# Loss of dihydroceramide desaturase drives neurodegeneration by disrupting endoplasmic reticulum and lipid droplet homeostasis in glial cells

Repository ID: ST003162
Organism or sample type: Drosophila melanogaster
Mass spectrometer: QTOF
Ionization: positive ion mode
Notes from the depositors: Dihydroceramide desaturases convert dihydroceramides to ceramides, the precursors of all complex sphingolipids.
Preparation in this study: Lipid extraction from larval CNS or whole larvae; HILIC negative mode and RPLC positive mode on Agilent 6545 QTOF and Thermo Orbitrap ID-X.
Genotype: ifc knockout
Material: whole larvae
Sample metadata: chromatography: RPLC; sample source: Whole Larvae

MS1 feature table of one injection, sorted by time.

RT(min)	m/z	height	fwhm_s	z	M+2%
19.45	439.214	1.4e3	204	-	-
19.48	591.496	3.6e3	7	-	-
19.50	774.600	3.0e3	7	1	-
19.50	607.469	1.9e3	6	-	-
19.50	592.500	1.5e3	6	1	-
19.50	769.594	1.5e3	11	-	-
19.55	82.913	1.3e3	47	-	-
19.57	313.274	1.3e3	6	-	-
19.58	685.203	4.0e3	6	-	-
19.59	684.202	5.5e3	6	-	-
19.59	686.202	3.6e3	5	1	-
19.59	696.650	1.8e3	6	1	-
19.60	577.519	2.3e3	6	-	-
19.60	578.522	1.4e3	4	-	-
19.60	685.496	1.4e3	6	-	-
19.60	339.289	1.5e3	9	-	-
19.67	643.527	7.6e3	6	1	14
19.67	638.573	4.7e3	5	1	-
19.67	659.501	4.4e3	6	1	25
19.70	679.431	2.2e3	7	1	-
19.70	123.087	1.5e3	4	-	-
19.74	114.091	1.6e3	48	-	-
19.78	158.964	1.4e3	195	-	-
19.83	274.157	1.3e3	82	-	-
19.84	395.257	1.4e3	53	-	-
19.86	123.090	2.1e3	37	-	-
19.88	453.228	1.9e3	64	-	-
19.89	785.624	1.3e3	6	-	-
19.94	226.952	3.0e3	225	-	-
19.95	633.506	1.5e3	25	-	-
20.03	162.113	1.3e3	20	-	-
20.06	745.595	1.6e3	9	-	-
20.08	205.069	1.5e3	40	-	-
20.10	628.551	2.0e3	9	-	-
20.16	652.668	1.3e3	24	-	-
20.17	680.703	4.6e3	7	1	-
20.18	615.579	3.3e3	6	1	-
20.18	771.612	1.7e3	11	-	-
20.18	593.598	7.4e3	7	1	-
20.20	659.521	7.8e3	6	1	13
20.20	738.660	2.3e3	5	-	-
20.20	261.131	1.3e3	21	-	-
20.22	675.496	5.3e3	6	1	-
20.22	797.626	1.5e3	14	1	-
20.23	164.923	1.4e3	47	-	-
20.24	680.582	1.7e3	7	1	-
20.24	685.537	1.6e3	12	1	-
20.26	217.105	1.4e3	114	-	-
20.32	784.666	1.3e3	7	-	-
20.33	90.977	2.7e3	254	-	-
20.33	85.910	1.8e3	69	-	-
20.33	149.023	1.5e3	41	-	-
20.35	635.500	3.4e3	6	1	-
20.35	579.534	1.5e3	6	-	-
20.37	614.572	1.9e3	5	-	-
20.38	619.527	7.0e3	7	1	-
20.42	758.221	5.1e3	5	1	60
20.43	395.256	1.3e3	7	-	-
20.44	82.914	1.3e3	33	-	-
20.44	261.131	1.3e3	111	-	-
20.45	645.542	1.3e3	7	-	-
20.48	624.630	5.1e3	8	1	-
20.48	906.847	1.3e3	7	1	-
20.50	698.254	1.8e3	5	1	66
20.52	93.037	1.8e3	26	-	-
20.60	945.808	2.0e3	6	1	-
20.62	740.675	1.3e3	6	-	-
20.63	656.582	3.5e3	7	1	-
20.63	677.512	2.0e3	7	1	-
20.65	661.537	3.3e3	7	1	-
20.67	129.102	1.7e3	118	-	-
20.70	123.090	2.1e3	48	-	-
20.73	82.945	1.3e3	83	-	-
20.75	760.863	2.3e3	6	1	-
20.80	92.012	1.3e3	26	-	-
20.85	704.529	1.4e3	16	-	-
20.85	766.690	1.4e3	16	-	-
20.85	109.075	1.3e3	48	-	-
20.86	682.598	4.1e3	8	1	-
20.86	687.553	3.7e3	9	1	-
20.88	703.526	2.5e3	7	-	-
20.88	305.303	1.4e3	41	-	-
20.90	749.548	5.2e3	6	-	-
20.90	744.592	5.0e3	6	1	22
20.91	727.565	1.7e3	6	1	-
20.92	765.522	2.4e3	6	-	-
20.95	713.569	4.8e3	17	1	-
20.96	792.706	1.8e3	19	-	-
20.97	708.614	5.3e3	12	1	-
20.97	729.543	3.2e3	17	1	25
21.02	551.388	7.7e3	11	1	-
21.03	135.003	1.3e3	10	-	-
21.05	739.585	2.6e3	14	1	-
21.06	735.632	2.1e3	17	-	-
21.07	755.559	1.7e3	20	1	-
21.09	734.630	3.1e3	15	-	-
21.09	642.603	2.1e3	6	1	-
21.10	647.560	7.5e3	7	1	13
21.10	663.533	2.7e3	7	1	-
21.12	832.240	2.3e3	6	1	55
